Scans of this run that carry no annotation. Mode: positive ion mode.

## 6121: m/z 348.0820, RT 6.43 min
pk 40.9624 74 / pk 97.0301 92 / pk 98.9862 140 /
pk 136.0657 999

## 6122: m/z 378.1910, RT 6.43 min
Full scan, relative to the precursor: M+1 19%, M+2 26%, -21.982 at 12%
pk 45.0355 66 / pk 70.0657 132 / pk 84.0832 132 /
pk 94.0329 132 / pk 110.0719 199 / pk 134.0991 265 /
pk 136.0657 331 / pk 140.0751 132 / pk 157.9924 132 /
pk 178.0962 132 / pk 179.1180 199 / pk 195.1283 132 /
pk 223.1139 999 / pk 285.1313 132

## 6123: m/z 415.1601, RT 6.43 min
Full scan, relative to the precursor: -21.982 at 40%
pk 46.0665 29 / pk 64.8822 29 / pk 70.0704 59 /
pk 101.0678 29 / pk 123.0597 88 / pk 143.0414 59 /
pk 212.0756 59 / pk 225.0999 59 / pk 243.1074 118 /
pk 295.1129 417 / pk 318.1757 59 / pk 358.1328 88 /
pk 397.1438 88 / pk 415.1645 999

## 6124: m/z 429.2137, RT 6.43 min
pk 70.0668 999 / pk 73.0495 220 / pk 116.0775 330 /
pk 136.0657 220 / pk 171.1178 330 / pk 199.1061 220 /
pk 213.0919 220 / pk 231.1130 220 / pk 296.1350 439 /
pk 314.1475 743 / pk 332.1562 220 / pk 358.2657 220 /
pk 369.0418 220 / pk 415.1530 330

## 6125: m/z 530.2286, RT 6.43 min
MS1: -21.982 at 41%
pk 196.0757 47 / pk 202.2097 47 / pk 202.9077 47 /
pk 209.1468 47 / pk 226.1533 47 / pk 233.0999 47 /
pk 234.1568 47 / pk 244.7514 47 / pk 253.7593 94 /
pk 374.0533 142 / pk 417.2173 94 / pk 459.2074 94 /
pk 468.2319 94 / pk 530.2347 999

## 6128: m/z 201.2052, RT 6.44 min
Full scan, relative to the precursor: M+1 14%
pk 46.0407 140 / pk 49.0610 140 / pk 61.0300 140 /
pk 73.0603 140 / pk 74.0631 342 / pk 86.1004 187 /
pk 92.0969 813 / pk 93.0841 855 / pk 94.1133 544 /
pk 98.9876 234 / pk 122.1540 187 / pk 125.0036 234 /
pk 166.1647 999 / pk 184.1789 692

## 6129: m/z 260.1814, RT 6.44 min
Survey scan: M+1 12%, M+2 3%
pk 46.0684 74 / pk 70.0668 999 / pk 71.0620 123 /
pk 88.0900 405 / pk 98.9778 514 / pk 104.1082 156 /
pk 106.1153 98 / pk 112.0922 98 / pk 115.0863 123 /
pk 116.0744 98 / pk 125.0036 74 / pk 156.0728 98 /
pk 172.1120 98 / pk 173.0998 127

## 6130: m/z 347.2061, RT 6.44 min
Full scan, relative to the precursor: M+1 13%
pk 44.0506 119 / pk 60.0502 237 / pk 70.0668 178 /
pk 84.0832 999 / pk 129.1047 790 / pk 130.0903 626 /
pk 139.0441 178 / pk 147.1158 559 / pk 173.0961 178 /
pk 183.0820 178 / pk 216.1390 237 / pk 234.1568 237 /
pk 305.1926 178 / pk 347.2067 237

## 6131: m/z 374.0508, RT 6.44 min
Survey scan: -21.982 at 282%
pk 43.0435 333 / pk 53.9721 333 / pk 70.0645 999 /
pk 101.0819 666 / pk 102.0933 333 / pk 115.0336 666 /
pk 120.0846 333 / pk 129.1031 666 / pk 130.1079 333 /
pk 147.1174 999 / pk 153.1110 333 / pk 158.0878 666 /
pk 199.0902 666 / pk 322.0454 666

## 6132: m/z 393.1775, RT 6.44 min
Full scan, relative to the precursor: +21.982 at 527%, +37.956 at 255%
pk 77.9629 107 / pk 84.0484 429 / pk 101.0735 107 /
pk 102.0039 107 / pk 110.0277 215 / pk 110.9702 107 /
pk 111.9152 107 / pk 126.0554 999 / pk 138.0582 215 /
pk 149.8695 215 / pk 156.0359 537 / pk 173.0646 779 /
pk 190.0905 429 / pk 204.0946 215

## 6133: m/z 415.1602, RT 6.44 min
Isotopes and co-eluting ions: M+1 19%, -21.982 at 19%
pk 84.0471 22 / pk 123.0566 61 / pk 143.0397 43 /
pk 212.0715 54 / pk 220.0804 32 / pk 226.0793 54 /
pk 243.1030 117 / pk 269.0842 32 / pk 295.1081 262 /
pk 312.1306 43 / pk 358.1248 43 / pk 397.1466 43 /
pk 398.1330 43 / pk 415.1617 999

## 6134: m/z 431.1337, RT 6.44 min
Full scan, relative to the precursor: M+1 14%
pk 52.9159 135 / pk 70.0680 135 / pk 78.0163 67 /
pk 79.0987 67 / pk 86.0899 67 / pk 97.1090 67 /
pk 99.0589 135 / pk 128.9930 67 / pk 129.1031 67 /
pk 134.0162 67 / pk 139.8424 67 / pk 295.1153 202 /
pk 415.1559 999 / pk 431.1392 679

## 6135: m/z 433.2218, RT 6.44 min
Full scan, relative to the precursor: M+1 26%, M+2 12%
pk 70.0657 283 / pk 116.0729 189 / pk 141.0749 94 /
pk 149.0259 94 / pk 154.1039 94 / pk 155.0911 94 /
pk 158.0966 189 / pk 175.1229 674 / pk 228.0531 189 /
pk 241.0934 283 / pk 273.1221 283 / pk 398.1919 189 /
pk 415.2046 283 / pk 433.2194 999

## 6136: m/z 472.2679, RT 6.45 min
pk 70.0657 63 / pk 72.0380 63 / pk 129.1063 189 /
pk 211.1270 126 / pk 244.1384 189 / pk 255.1492 126 /
pk 343.1153 126 / pk 350.0854 126 / pk 357.1972 126 /
pk 374.0614 126 / pk 375.2094 252 / pk 433.2106 126 /
pk 454.2307 126 / pk 472.2700 999

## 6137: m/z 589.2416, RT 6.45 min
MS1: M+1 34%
pk 180.0936 999 / pk 385.2114 42 / pk 472.1875 42 /
pk 505.9348 42 / pk 509.1008 105 / pk 527.1100 105

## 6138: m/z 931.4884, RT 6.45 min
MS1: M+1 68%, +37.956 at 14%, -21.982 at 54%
pk 87.8843 40 / pk 116.0411 40 / pk 154.1056 40 /
pk 167.8064 40 / pk 180.0955 79 / pk 243.9583 40 /
pk 310.0237 40 / pk 311.2101 40 / pk 311.8427 40 /
pk 331.8079 40 / pk 337.3631 40 / pk 509.0977 79 /
pk 589.3239 79 / pk 931.4877 999

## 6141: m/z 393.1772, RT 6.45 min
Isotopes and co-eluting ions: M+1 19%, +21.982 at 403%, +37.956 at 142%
pk 70.0680 86 / pk 72.0857 86 / pk 74.0679 86 /
pk 84.0471 472 / pk 87.0628 86 / pk 110.0261 172 /
pk 126.0585 999 / pk 131.0489 172 / pk 155.1540 172 /
pk 156.0305 703 / pk 172.0694 172 / pk 173.0590 529 /
pk 190.0845 259 / pk 204.0985 172

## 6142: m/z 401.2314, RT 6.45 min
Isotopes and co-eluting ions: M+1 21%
pk 70.0656 158 / pk 112.0907 106 / pk 115.0862 138 /
pk 116.0728 337 / pk 130.0549 114 / pk 140.0850 144 /
pk 251.1265 52 / pk 255.1490 109 / pk 258.1638 84 /
pk 286.1595 283 / pk 304.1719 233 / pk 342.1838 44 /
pk 383.2167 56 / pk 401.2318 999

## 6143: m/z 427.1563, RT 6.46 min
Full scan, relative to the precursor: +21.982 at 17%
pk 70.0668 260 / pk 112.0907 130 / pk 116.0759 324 /
pk 130.0565 260 / pk 136.0657 414 / pk 163.0453 130 /
pk 250.0986 260 / pk 255.1580 130 / pk 258.1638 130 /
pk 286.1643 260 / pk 298.1140 130 / pk 304.1719 260 /
pk 342.1838 130 / pk 401.2346 999

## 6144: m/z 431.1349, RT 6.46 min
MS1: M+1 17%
pk 65.9666 39 / pk 91.0666 39 / pk 96.8681 39 /
pk 124.0860 39 / pk 125.8960 39 / pk 130.0485 39 /
pk 136.8405 39 / pk 147.1140 39 / pk 156.0709 39 /
pk 198.0662 39 / pk 213.1021 39 / pk 250.1142 39 /
pk 316.1082 78 / pk 431.1360 999

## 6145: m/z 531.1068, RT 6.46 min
pk 129.0807 200 / pk 140.0152 400 / pk 150.0983 200 /
pk 166.0704 200 / pk 169.0648 200 / pk 182.8119 200 /
pk 184.0720 200 / pk 187.2296 200 / pk 197.0509 200 /
pk 204.0884 200 / pk 243.0503 999 / pk 279.7672 400 /
pk 431.1447 599 / pk 514.2568 400

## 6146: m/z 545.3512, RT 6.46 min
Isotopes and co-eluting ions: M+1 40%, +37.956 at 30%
pk 70.0656 112 / pk 113.8518 56 / pk 156.9043 56 /
pk 172.1082 56 / pk 181.9996 56 / pk 198.1315 56 /
pk 199.1119 112 / pk 202.9577 56 / pk 268.1466 112 /
pk 347.2458 279 / pk 371.2479 112 / pk 501.3203 168 /
pk 527.3387 224 / pk 545.3530 999

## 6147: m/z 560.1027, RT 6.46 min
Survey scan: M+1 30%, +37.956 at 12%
pk 86.0964 282 / pk 136.0657 704 / pk 186.1754 141 /
pk 187.8821 141 / pk 202.1156 141 / pk 227.8301 141 /
pk 229.0621 141 / pk 229.9073 141 / pk 241.8904 141 /
pk 258.1208 282 / pk 301.1232 282 / pk 348.0817 704 /
pk 542.1088 282 / pk 545.3464 999

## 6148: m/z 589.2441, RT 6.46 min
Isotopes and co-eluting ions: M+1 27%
pk 180.0916 999 / pk 280.1058 55 / pk 326.8523 55 /
pk 348.0869 55 / pk 509.0973 110 / pk 527.1096 82 /
pk 560.3515 55

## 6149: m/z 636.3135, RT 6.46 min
pk 57.0533 88 / pk 104.9717 44 / pk 180.0916 132 /
pk 190.1698 44 / pk 195.0536 44 / pk 199.2567 44 /
pk 219.1722 44 / pk 271.1004 44 / pk 292.1362 44 /
pk 299.2312 44 / pk 312.0683 44 / pk 507.1206 88 /
pk 589.3234 88 / pk 636.3059 999

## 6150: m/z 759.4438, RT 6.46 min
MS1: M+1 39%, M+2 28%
pk 59.0762 21 / pk 114.0423 21 / pk 130.0565 21 /
pk 150.1655 21 / pk 172.1303 21 / pk 175.1209 21 /
pk 175.8768 21 / pk 177.1970 21 / pk 281.0616 42 /
pk 355.0832 42 / pk 430.1065 42 / pk 504.1469 42 /
pk 636.3059 62 / pk 759.4409 999

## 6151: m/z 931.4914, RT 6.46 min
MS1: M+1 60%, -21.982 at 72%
pk 137.0527 31 / pk 168.0322 31 / pk 178.1299 31 /
pk 210.9289 31 / pk 249.0330 31 / pk 264.8498 31 /
pk 271.0402 31 / pk 279.8190 31 / pk 292.0978 31 /
pk 329.3445 31 / pk 385.1008 31 / pk 387.1637 31 /
pk 759.4525 354 / pk 931.4914 999

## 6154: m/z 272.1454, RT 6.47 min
pk 57.0735 93 / pk 60.0578 93 / pk 70.0668 999 /
pk 75.0265 234 / pk 86.1003 140 / pk 98.9861 140 /
pk 112.0936 140 / pk 116.0744 187 / pk 125.0082 140 /
pk 153.0727 187 / pk 175.1228 187 / pk 181.9939 140 /
pk 195.0831 187 / pk 213.0959 140

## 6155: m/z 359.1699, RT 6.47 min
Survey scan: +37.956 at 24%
pk 64.9433 132 / pk 67.0048 132 / pk 69.0751 132 /
pk 70.0680 264 / pk 83.0887 132 / pk 86.0638 396 /
pk 88.0227 132 / pk 136.0640 264 / pk 143.0867 999 /
pk 171.0827 264 / pk 184.0854 396 / pk 189.0938 264 /
pk 302.1385 264 / pk 341.1239 264

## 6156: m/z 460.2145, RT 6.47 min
pk 43.0444 150 / pk 59.0535 150 / pk 70.0703 301 /
pk 92.1090 150 / pk 125.0947 301 / pk 125.9370 150 /
pk 129.1078 301 / pk 129.8627 150 / pk 133.0838 150 /
pk 143.0816 150 / pk 147.1157 301 / pk 151.1712 150 /
pk 301.0768 301 / pk 313.1567 999

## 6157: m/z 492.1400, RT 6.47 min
pk 84.0793 250 / pk 99.0924 250 / pk 119.0227 250 /
pk 123.0892 250 / pk 136.0411 250 / pk 149.0447 500 /
pk 156.1060 250 / pk 166.0813 250 / pk 177.0361 500 /
pk 184.0796 250 / pk 231.0552 500 / pk 313.1591 500 /
pk 346.0578 999 / pk 377.1826 500

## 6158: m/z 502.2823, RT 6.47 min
pk 110.0689 141 / pk 148.0632 47 / pk 156.0744 47 /
pk 199.0366 47 / pk 199.8145 47 / pk 231.1193 94 /
pk 258.0644 94 / pk 260.1796 94 / pk 368.0352 141 /
pk 369.0307 94 / pk 387.0752 94 / pk 393.8288 94 /
pk 415.1957 94 / pk 502.2805 999

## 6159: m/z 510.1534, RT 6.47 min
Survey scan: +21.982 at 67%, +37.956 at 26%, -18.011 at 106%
pk 75.0277 200 / pk 77.9839 200 / pk 84.0252 200 /
pk 104.1167 200 / pk 119.0288 200 / pk 153.0675 400 /
pk 177.0399 999 / pk 231.0552 400 / pk 243.0481 400 /
pk 278.0515 400 / pk 288.0884 400 / pk 363.0991 599 /
pk 417.1195 400 / pk 502.2837 599

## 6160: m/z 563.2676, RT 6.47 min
pk 129.1046 999 / pk 139.0921 94 / pk 145.0654 94 /
pk 147.8325 94 / pk 183.0343 189 / pk 187.0739 189 /
pk 246.1869 471 / pk 260.1547 283 / pk 377.2509 189 /
pk 403.8004 189 / pk 446.2150 189 / pk 464.2260 189 /
pk 545.2546 189 / pk 546.2198 189

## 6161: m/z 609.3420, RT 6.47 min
pk 40.0012 140 / pk 129.1142 140 / pk 206.1051 140 /
pk 224.0846 140 / pk 243.9472 281 / pk 258.1186 140 /
pk 266.7262 140 / pk 275.1043 140 / pk 280.1011 140 /
pk 291.9873 281 / pk 298.9542 140 / pk 377.2345 281 /
pk 563.3162 281 / pk 609.3433 999

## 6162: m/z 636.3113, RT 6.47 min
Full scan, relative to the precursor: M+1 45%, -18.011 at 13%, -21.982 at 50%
pk 45.9197 333 / pk 46.9482 333 / pk 56.9207 333 /
pk 58.0256 333 / pk 134.0323 333 / pk 144.9317 333 /
pk 176.9520 333 / pk 184.0224 333 / pk 201.9558 333 /
pk 213.8289 333 / pk 236.2387 333 / pk 284.6851 333 /
pk 287.1851 333 / pk 609.3536 999

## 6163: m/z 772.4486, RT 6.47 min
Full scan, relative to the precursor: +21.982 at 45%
pk 183.0191 157 / pk 208.1236 157 / pk 217.8281 157 /
pk 233.1749 157 / pk 251.1221 157 / pk 272.2957 157 /
pk 294.1719 157 / pk 307.6673 314 / pk 309.9839 157 /
pk 312.2024 157 / pk 313.1766 157 / pk 459.2643 786 /
pk 636.3094 471 / pk 772.4433 999

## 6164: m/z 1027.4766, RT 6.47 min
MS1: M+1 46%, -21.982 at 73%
pk 197.1121 500 / pk 245.1670 500 / pk 311.3116 500 /
pk 339.9154 500 / pk 352.8067 500 / pk 397.8244 500 /
pk 398.4413 500 / pk 398.6517 500 / pk 413.6508 500 /
pk 418.1275 500 / pk 443.4998 500 / pk 447.1387 500 /
pk 461.7796 500 / pk 772.4589 999

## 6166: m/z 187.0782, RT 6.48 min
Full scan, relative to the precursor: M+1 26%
pk 56.0535 250 / pk 70.0291 250 / pk 73.0926 250 /
pk 81.1136 250 / pk 83.0412 250 / pk 84.0496 999 /
pk 94.1105 250 / pk 99.1119 250 / pk 110.0304 250 /
pk 127.0195 214 / pk 127.9558 250 / pk 130.0724 214 /
pk 142.0445 250 / pk 162.0221 250

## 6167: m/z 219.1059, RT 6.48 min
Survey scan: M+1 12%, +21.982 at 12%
pk 41.0424 49 / pk 44.0505 489 / pk 51.9906 49 /
pk 56.0535 49 / pk 56.9684 49 / pk 84.0457 999 /
pk 85.0290 98 / pk 86.0350 98 / pk 90.0568 98 /
pk 98.9860 197 / pk 102.0577 197 / pk 110.0673 98 /
pk 130.0532 246 / pk 156.0690 98

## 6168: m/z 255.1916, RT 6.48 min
pk 43.0204 42 / pk 56.9641 42 / pk 70.0656 64 /
pk 73.0313 42 / pk 80.0513 64 / pk 82.0669 42 /
pk 84.0470 64 / pk 85.0511 42 / pk 86.0989 42 /
pk 87.0430 42 / pk 96.0853 64 / pk 106.0312 42 /
pk 123.0579 999 / pk 126.0662 42

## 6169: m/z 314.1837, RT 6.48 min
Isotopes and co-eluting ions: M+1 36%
pk 58.0630 49 / pk 70.0667 999 / pk 83.0630 49 /
pk 89.0593 49 / pk 98.0654 98 / pk 107.0466 49 /
pk 110.0835 49 / pk 123.0564 49 / pk 130.0516 98 /
pk 146.0555 49 / pk 152.8831 49 / pk 153.0499 49 /
pk 154.0443 49 / pk 217.1232 314

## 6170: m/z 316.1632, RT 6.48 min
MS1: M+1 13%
pk 44.0496 43 / pk 70.0667 999 / pk 75.0447 85 /
pk 84.0457 43 / pk 90.0541 85 / pk 102.0619 43 /
pk 110.0688 43 / pk 116.0742 85 / pk 124.0874 43 /
pk 125.8328 43 / pk 130.0580 85 / pk 199.1117 128 /
pk 201.0898 128 / pk 245.1249 85

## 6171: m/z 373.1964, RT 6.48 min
pk 64.9964 98 / pk 70.0667 293 / pk 84.0831 390 /
pk 102.0562 195 / pk 116.0712 293 / pk 129.1077 583 /
pk 155.0856 293 / pk 171.9992 195 / pk 198.0937 999 /
pk 216.1428 195 / pk 232.1543 293 / pk 240.1469 195 /
pk 329.2090 195 / pk 373.1997 195

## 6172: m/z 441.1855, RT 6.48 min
pk 68.0267 200 / pk 70.0667 400 / pk 98.0640 200 /
pk 122.8834 200 / pk 129.1077 400 / pk 136.0672 400 /
pk 144.0717 999 / pk 208.0666 400 / pk 225.0932 799 /
pk 256.0925 400 / pk 273.1193 999 / pk 291.1303 400 /
pk 298.1064 400 / pk 423.1800 400

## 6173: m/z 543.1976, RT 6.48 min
pk 50.0543 200 / pk 84.0831 200 / pk 98.0668 200 /
pk 109.9582 200 / pk 130.0532 200 / pk 136.0590 200 /
pk 144.0700 400 / pk 155.0874 200 / pk 156.0796 400 /
pk 172.0398 200 / pk 175.0408 200 / pk 179.0500 200 /
pk 208.1072 999 / pk 257.2070 400

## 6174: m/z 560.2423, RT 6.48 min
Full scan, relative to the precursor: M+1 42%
pk 69.9068 41 / pk 94.0941 41 / pk 105.1459 41 /
pk 129.1029 41 / pk 136.0655 122 / pk 137.1315 41 /
pk 140.0766 41 / pk 180.0952 81 / pk 189.1245 41 /
pk 195.0966 41 / pk 348.0892 163 / pk 498.2220 81 /
pk 543.3294 81 / pk 560.2411 999

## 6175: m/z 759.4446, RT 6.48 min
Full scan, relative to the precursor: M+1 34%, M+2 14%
pk 148.9554 9 / pk 162.0776 9 / pk 173.1420 9 /
pk 188.1093 9 / pk 205.8891 9 / pk 221.0924 9 /
pk 221.9583 9 / pk 261.8800 9 / pk 264.1318 9 /
pk 330.0868 18 / pk 560.2379 18 / pk 570.1945 18 /
pk 673.3178 18 / pk 759.4402 999

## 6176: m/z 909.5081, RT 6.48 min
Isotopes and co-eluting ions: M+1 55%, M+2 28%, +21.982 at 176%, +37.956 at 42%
pk 169.9484 80 / pk 183.7821 80 / pk 186.9353 80 /
pk 195.1712 80 / pk 204.0923 80 / pk 204.9062 80 /
pk 216.7879 80 / pk 219.8112 80 / pk 234.0403 80 /
pk 241.2153 80 / pk 258.2584 80 / pk 260.0706 80 /
pk 262.8634 80 / pk 759.4441 999

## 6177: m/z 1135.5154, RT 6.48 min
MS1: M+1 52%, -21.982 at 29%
pk 181.2323 19 / pk 192.9999 19 / pk 199.2188 19 /
pk 224.8909 19 / pk 235.2868 19 / pk 250.2140 19 /
pk 293.9716 19 / pk 357.3188 38 / pk 672.2242 38 /
pk 698.1804 38 / pk 909.4725 38 / pk 909.7989 58 /
pk 910.1168 38 / pk 1135.4998 999

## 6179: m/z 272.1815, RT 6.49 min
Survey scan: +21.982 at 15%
pk 60.0588 125 / pk 70.0667 999 / pk 75.0252 125 /
pk 95.0768 125 / pk 112.0891 501 / pk 116.0788 250 /
pk 156.0848 250 / pk 166.9898 250 / pk 168.0138 250 /
pk 175.1245 376 / pk 181.9918 376 / pk 195.0868 250 /
pk 213.1347 250 / pk 255.1578 250

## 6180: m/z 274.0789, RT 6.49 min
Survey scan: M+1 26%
pk 56.0535 281 / pk 60.0828 112 / pk 70.0691 112 /
pk 84.0444 281 / pk 86.1002 112 / pk 88.0410 112 /
pk 98.9860 225 / pk 102.0577 999 / pk 104.1109 393 /
pk 120.0705 112 / pk 125.0002 225 / pk 166.0612 112 /
pk 184.0776 112 / pk 256.0992 112

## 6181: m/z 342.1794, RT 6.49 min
pk 51.9025 105 / pk 56.0419 105 / pk 69.0155 105 /
pk 70.0667 999 / pk 95.0659 105 / pk 102.0577 211 /
pk 104.1066 105 / pk 110.0732 316 / pk 110.9078 105 /
pk 116.0773 105 / pk 199.1117 316 / pk 208.0058 211 /
pk 245.1271 527 / pk 285.9145 211

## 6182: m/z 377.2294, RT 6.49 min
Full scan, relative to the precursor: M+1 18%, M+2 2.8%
pk 60.0556 39 / pk 70.0644 75 / pk 115.0922 43 /
pk 116.0712 51 / pk 130.0884 81 / pk 158.0999 187 /
pk 175.1263 677 / pk 203.1096 190 / pk 241.1367 49 /
pk 254.1329 60 / pk 259.1512 174 / pk 315.1891 56 /
pk 333.2015 265 / pk 377.2287 999

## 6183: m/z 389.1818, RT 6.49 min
pk 70.0679 834 / pk 84.0831 185 / pk 111.0574 185 /
pk 112.0489 185 / pk 116.0773 185 / pk 129.1045 278 /
pk 130.0676 185 / pk 158.0964 185 / pk 159.0822 185 /
pk 171.1157 278 / pk 175.1282 278 / pk 203.1036 370 /
pk 274.1166 278 / pk 377.2368 999

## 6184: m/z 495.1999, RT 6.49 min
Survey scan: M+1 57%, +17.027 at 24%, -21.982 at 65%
pk 84.0818 39 / pk 116.0742 39 / pk 123.0564 39 /
pk 143.0294 39 / pk 147.0542 39 / pk 152.9734 39 /
pk 171.0899 39 / pk 172.8056 39 / pk 243.0982 118 /
pk 275.0784 157 / pk 358.1322 398 / pk 375.1516 78 /
pk 475.3129 78 / pk 495.1933 999

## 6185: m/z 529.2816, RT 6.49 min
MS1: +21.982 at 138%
pk 115.0891 164 / pk 141.1047 164 / pk 148.0614 164 /
pk 169.1067 164 / pk 214.1248 164 / pk 219.1012 246 /
pk 222.0484 164 / pk 316.1629 999 / pk 358.1375 164 /
pk 374.0581 164 / pk 382.2128 164 / pk 387.2021 246 /
pk 396.1719 164 / pk 495.1995 329

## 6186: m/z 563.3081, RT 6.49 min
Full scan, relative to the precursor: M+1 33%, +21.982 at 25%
pk 72.0832 177 / pk 84.0857 89 / pk 86.0937 89 /
pk 117.0666 89 / pk 120.0520 89 / pk 129.1061 526 /
pk 246.1910 177 / pk 260.1522 177 / pk 316.1604 177 /
pk 318.1225 177 / pk 377.2396 266 / pk 387.1965 177 /
pk 545.2967 177 / pk 563.3090 999

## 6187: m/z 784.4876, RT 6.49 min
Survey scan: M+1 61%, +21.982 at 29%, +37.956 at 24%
pk 129.1061 46 / pk 177.0846 46 / pk 221.9709 46 /
pk 240.1469 46 / pk 258.1500 46 / pk 260.1635 46 /
pk 306.0127 46 / pk 315.1591 46 / pk 322.6706 46 /
pk 390.2666 46 / pk 405.2982 46 / pk 501.1657 92 /
pk 563.3391 92 / pk 784.4803 999

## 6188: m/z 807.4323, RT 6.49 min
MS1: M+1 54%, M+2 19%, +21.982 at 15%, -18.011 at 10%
pk 74.0570 14 / pk 76.9313 14 / pk 167.2150 14 /
pk 174.8847 14 / pk 178.1428 14 / pk 234.2661 28 /
pk 251.1641 28 / pk 301.0717 28 / pk 359.1675 28 /
pk 449.2686 42 / pk 557.2912 56 / pk 670.3781 28 /
pk 784.4921 75 / pk 807.4288 999

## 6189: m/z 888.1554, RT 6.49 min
pk 164.9042 125 / pk 173.1050 125 / pk 288.1311 250 /
pk 420.9943 250 / pk 441.2854 375 / pk 442.2129 250 /
pk 556.2499 375 / pk 643.3118 250 / pk 729.9304 250 /
pk 792.4161 250 / pk 807.4367 999 / pk 877.3930 250 /
pk 882.4539 375 / pk 888.1492 250

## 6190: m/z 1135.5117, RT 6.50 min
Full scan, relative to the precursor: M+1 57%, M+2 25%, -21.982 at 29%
pk 47.0011 30 / pk 55.0646 30 / pk 222.0798 15 /
pk 240.7244 15 / pk 275.0994 15 / pk 281.0401 15 /
pk 312.1673 15 / pk 330.0561 15 / pk 336.9987 15 /
pk 341.7676 15 / pk 388.9240 15 / pk 888.5095 60 /
pk 888.7901 30 / pk 1135.5187 999

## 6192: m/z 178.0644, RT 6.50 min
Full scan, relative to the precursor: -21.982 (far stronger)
pk 51.0616 200 / pk 56.0504 200 / pk 58.0674 400 /
pk 59.0492 200 / pk 62.9843 200 / pk 68.0569 200 /
pk 70.0680 999 / pk 71.0751 200 / pk 72.0034 200 /
pk 74.0281 200 / pk 88.0267 400 / pk 96.0579 400 /
pk 97.0259 400 / pk 114.0559 599

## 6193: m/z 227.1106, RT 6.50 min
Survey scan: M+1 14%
pk 44.0413 90 / pk 51.0465 90 / pk 51.9299 90 /
pk 56.9632 90 / pk 67.0451 90 / pk 70.0657 999 /
pk 79.0537 90 / pk 81.0631 90 / pk 83.0644 90 /
pk 84.0433 449 / pk 87.0983 90 / pk 109.0804 180 /
pk 116.0730 270 / pk 124.0720 180

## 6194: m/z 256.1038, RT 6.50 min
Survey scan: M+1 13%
pk 44.0376 52 / pk 45.0336 105 / pk 45.9330 105 /
pk 56.0515 52 / pk 60.0840 158 / pk 71.0739 105 /
pk 86.0965 904 / pk 98.9918 158 / pk 104.1140 999 /
pk 123.0644 105 / pk 124.0642 210 / pk 125.0020 790 /
pk 166.0688 306 / pk 184.0817 294

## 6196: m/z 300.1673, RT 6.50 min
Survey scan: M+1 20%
pk 45.0345 74 / pk 59.0514 74 / pk 70.0657 999 /
pk 72.0846 74 / pk 81.0429 74 / pk 84.0407 74 /
pk 85.1083 74 / pk 86.0639 147 / pk 89.0635 147 /
pk 93.0529 74 / pk 110.0778 147 / pk 125.0979 147 /
pk 126.0617 147 / pk 203.1120 934

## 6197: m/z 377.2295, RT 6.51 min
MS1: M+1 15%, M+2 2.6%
pk 70.0657 208 / pk 74.0619 95 / pk 112.0908 100 /
pk 115.0894 100 / pk 116.0730 127 / pk 130.0919 167 /
pk 158.0967 268 / pk 175.1248 817 / pk 203.1100 235 /
pk 254.1356 92 / pk 259.1472 222 / pk 333.1995 216 /
pk 360.2023 98 / pk 377.2266 999

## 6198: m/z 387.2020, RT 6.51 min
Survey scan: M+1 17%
pk 70.0657 999 / pk 74.0668 111 / pk 123.0566 111 /
pk 125.0052 111 / pk 130.0919 111 / pk 141.1050 346 /
pk 169.1034 278 / pk 175.1267 278 / pk 184.0779 167 /
pk 201.0941 278 / pk 298.1531 223 / pk 333.1970 223 /
pk 346.0398 167 / pk 377.2321 759

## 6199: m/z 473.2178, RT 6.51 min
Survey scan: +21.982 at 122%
pk 70.0680 104 / pk 84.0536 104 / pk 110.0763 104 /
pk 126.0586 308 / pk 156.0816 209 / pk 169.0997 104 /
pk 204.0886 104 / pk 225.1084 157 / pk 235.0847 209 /
pk 236.0748 157 / pk 252.1188 416 / pk 253.1016 953 /
pk 270.1273 999 / pk 455.2048 157

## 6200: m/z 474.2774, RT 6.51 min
pk 70.0680 279 / pk 116.0699 279 / pk 129.1064 999 /
pk 151.8858 279 / pk 204.0966 279 / pk 212.1432 279 /
pk 213.0961 418 / pk 230.1590 558 / pk 244.1362 418 /
pk 253.0993 418 / pk 270.1342 418 / pk 271.1330 558 /
pk 327.1245 418 / pk 457.2641 418

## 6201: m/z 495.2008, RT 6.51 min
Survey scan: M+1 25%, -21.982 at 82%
pk 51.0767 26 / pk 72.9966 26 / pk 116.0745 26 /
pk 132.0548 51 / pk 226.0752 51 / pk 238.0937 51 /
pk 243.1053 77 / pk 275.0812 160 / pk 341.1087 51 /
pk 358.1355 395 / pk 362.0264 51 / pk 375.1496 77 /
pk 474.2787 103 / pk 495.1973 999

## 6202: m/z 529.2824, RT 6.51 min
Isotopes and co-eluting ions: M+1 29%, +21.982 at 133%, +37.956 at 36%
pk 70.0692 76 / pk 141.1117 76 / pk 143.0851 76 /
pk 169.1034 190 / pk 214.1272 76 / pk 219.1058 76 /
pk 240.1452 114 / pk 316.1660 999 / pk 358.1329 190 /
pk 374.0425 152 / pk 387.2055 190 / pk 446.7350 114 /
pk 495.2067 190 / pk 529.2806 189

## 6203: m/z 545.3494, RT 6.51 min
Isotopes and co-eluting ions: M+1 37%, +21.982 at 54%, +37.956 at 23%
pk 72.0798 333 / pk 106.9610 333 / pk 136.0756 333 /
pk 141.1033 333 / pk 147.1158 666 / pk 167.0536 333 /
pk 169.1015 333 / pk 316.1635 999 / pk 330.0823 666 /
pk 347.2330 999 / pk 381.2360 666 / pk 501.3113 666 /
pk 527.3360 999 / pk 529.2773 666

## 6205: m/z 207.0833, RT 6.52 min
pk 40.0599 428 / pk 61.0080 500 / pk 81.0340 428 /
pk 83.0004 500 / pk 84.0124 999 / pk 85.0020 428 /
pk 97.0425 500 / pk 121.0707 500 / pk 122.0562 500 /
pk 123.0316 500 / pk 129.0377 428 / pk 131.1375 428 /
pk 132.9673 428 / pk 133.1521 428

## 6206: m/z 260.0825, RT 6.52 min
pk 46.0684 146 / pk 60.0807 146 / pk 70.0669 720 /
pk 71.0621 219 / pk 84.0484 219 / pk 88.0425 411 /
pk 98.9792 999 / pk 104.1068 366 / pk 115.0879 292 /
pk 116.0730 219 / pk 127.0071 219 / pk 157.0523 219 /
pk 173.0979 444 / pk 203.1601 219

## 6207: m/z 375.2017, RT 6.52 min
pk 70.0669 666 / pk 72.0858 333 / pk 84.0794 666 /
pk 86.0626 333 / pk 88.0399 666 / pk 89.9916 333 /
pk 95.9271 333 / pk 98.9834 333 / pk 114.0529 666 /
pk 129.1064 666 / pk 147.1175 666 / pk 219.9950 666 /
pk 245.1144 666 / pk 307.0467 999

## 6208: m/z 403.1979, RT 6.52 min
pk 70.0657 999 / pk 74.0619 500 / pk 102.0564 500 /
pk 112.0848 250 / pk 127.0958 250 / pk 135.8429 250 /
pk 148.0668 500 / pk 155.0912 749 / pk 159.0771 500 /
pk 249.1219 500 / pk 256.1357 500 / pk 274.0357 500 /
pk 274.1985 749 / pk 288.1317 500

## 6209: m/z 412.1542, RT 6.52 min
pk 70.0669 336 / pk 84.0497 336 / pk 87.0471 336 /
pk 130.0566 503 / pk 142.0498 503 / pk 152.0781 336 /
pk 162.0296 503 / pk 170.0276 336 / pk 179.0559 336 /
pk 216.0936 999 / pk 234.1096 951 / pk 245.0770 503 /
pk 291.0757 839 / pk 353.2216 336

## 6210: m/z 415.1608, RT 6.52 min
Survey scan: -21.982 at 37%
pk 70.0669 184 / pk 98.0586 184 / pk 110.0631 184 /
pk 123.0581 184 / pk 124.0814 184 / pk 132.0500 184 /
pk 156.0851 184 / pk 187.1125 184 / pk 195.1245 184 /
pk 223.1517 368 / pk 243.1031 368 / pk 295.1154 552 /
pk 318.1758 368 / pk 415.1560 999

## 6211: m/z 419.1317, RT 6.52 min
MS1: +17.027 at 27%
pk 70.0680 64 / pk 71.0881 64 / pk 81.0340 64 /
pk 84.0575 64 / pk 85.1057 129 / pk 112.0923 64 /
pk 119.1393 64 / pk 122.0717 999 / pk 126.0444 129 /
pk 129.1064 129 / pk 130.1143 193 / pk 144.0534 64 /
pk 202.0998 129 / pk 298.0706 193

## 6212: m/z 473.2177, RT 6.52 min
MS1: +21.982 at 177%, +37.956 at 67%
pk 70.0669 271 / pk 122.0764 181 / pk 126.0602 271 /
pk 156.0798 362 / pk 168.0779 181 / pk 180.0898 181 /
pk 225.1063 362 / pk 235.0954 362 / pk 236.0856 181 /
pk 252.1210 452 / pk 253.0993 859 / pk 263.1557 181 /
pk 270.1342 999 / pk 400.2390 271

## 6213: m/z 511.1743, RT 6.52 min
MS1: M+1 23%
pk 113.9554 58 / pk 126.0586 58 / pk 163.9170 58 /
pk 177.0382 116 / pk 229.1538 58 / pk 235.0890 58 /
pk 253.1060 58 / pk 259.0771 58 / pk 267.1076 58 /
pk 270.1273 116 / pk 307.0886 116 / pk 374.1186 232 /
pk 391.1341 116 / pk 511.1705 999

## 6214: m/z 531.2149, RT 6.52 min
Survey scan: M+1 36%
pk 143.0801 43 / pk 187.0837 43 / pk 259.1313 43 /
pk 284.1165 43 / pk 318.1657 43 / pk 326.1060 43 /
pk 327.1296 999 / pk 345.1333 64 / pk 373.0375 43 /
pk 511.1864 64 / pk 531.2126 258

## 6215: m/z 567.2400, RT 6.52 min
pk 41.0470 250 / pk 101.9925 250 / pk 123.0270 250 /
pk 176.8849 250 / pk 200.0512 500 / pk 213.1330 500 /
pk 215.8643 250 / pk 225.1232 250 / pk 243.0549 250 /
pk 245.1210 250 / pk 310.1871 749 / pk 327.1271 999 /
pk 492.1185 500 / pk 531.2255 500

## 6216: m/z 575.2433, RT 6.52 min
pk 70.0669 193 / pk 72.0834 193 / pk 81.9309 193 /
pk 187.1490 193 / pk 194.7889 193 / pk 204.0605 193 /
pk 231.0960 193 / pk 245.1298 193 / pk 247.9167 193 /
pk 257.1331 193 / pk 269.1212 193 / pk 327.1321 999 /
pk 330.0797 193 / pk 567.2395 774

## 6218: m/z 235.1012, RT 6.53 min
pk 42.0206 250 / pk 44.0572 250 / pk 60.0481 999 /
pk 70.0751 250 / pk 74.0595 250 / pk 84.0510 999 /
pk 86.0978 500 / pk 102.0579 500 / pk 130.0614 500 /
pk 151.8737 500 / pk 224.0406 500 / pk 225.8935 749 /
pk 226.0900 500 / pk 226.2760 500

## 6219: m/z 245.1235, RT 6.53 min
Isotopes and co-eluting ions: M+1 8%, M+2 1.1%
pk 70.0669 999

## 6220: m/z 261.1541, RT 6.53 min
pk 70.0669 999 / pk 215.1505 83

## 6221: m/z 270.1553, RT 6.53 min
pk 43.0536 45 / pk 56.0452 45 / pk 67.0555 90 /
pk 70.0692 999 / pk 81.0328 45 / pk 85.0318 45 /
pk 88.0214 135 / pk 93.9907 45 / pk 95.0633 45 /
pk 98.0614 45 / pk 110.0719 90 / pk 116.1048 90 /
pk 134.0325 90 / pk 173.0961 282

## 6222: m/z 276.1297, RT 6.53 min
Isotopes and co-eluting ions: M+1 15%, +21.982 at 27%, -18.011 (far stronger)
pk 44.0497 717 / pk 56.0504 98 / pk 60.0589 131 /
pk 70.0657 131 / pk 74.0607 98 / pk 83.0631 321 /
pk 84.0485 999 / pk 100.0785 131 / pk 102.0564 306 /
pk 130.0534 302 / pk 146.0846 181 / pk 147.0834 131 /
pk 148.0651 131 / pk 175.1248 131

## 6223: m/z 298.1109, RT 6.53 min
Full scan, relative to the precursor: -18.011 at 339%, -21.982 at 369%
pk 43.0186 248 / pk 70.0692 124 / pk 83.0619 124 /
pk 84.0459 248 / pk 98.9764 248 / pk 124.0094 372 /
pk 136.0658 999 / pk 156.0781 248 / pk 170.0441 248 /
pk 193.1116 497 / pk 239.1184 497 / pk 253.0860 372 /
pk 262.1171 248 / pk 298.1070 372

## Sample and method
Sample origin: Homo sapiens
Acquired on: ABI Sciex 6600 TripleTOF
Preparation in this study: Cells extracted with acetonitrile:methanol:water 2:2:1 with labeled internal standards, homogenized, sonicated, dried, reconstituted in 50% acetonitrile; HILIC (BEH Amide) UPLC with TripleTOF 6600 IDA, positive mode.
Material: breast cancer cells
Strain: MCF-7
Genotype: YEATS6 knockdown
Run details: sample source: MCF-7 cell
Dataset: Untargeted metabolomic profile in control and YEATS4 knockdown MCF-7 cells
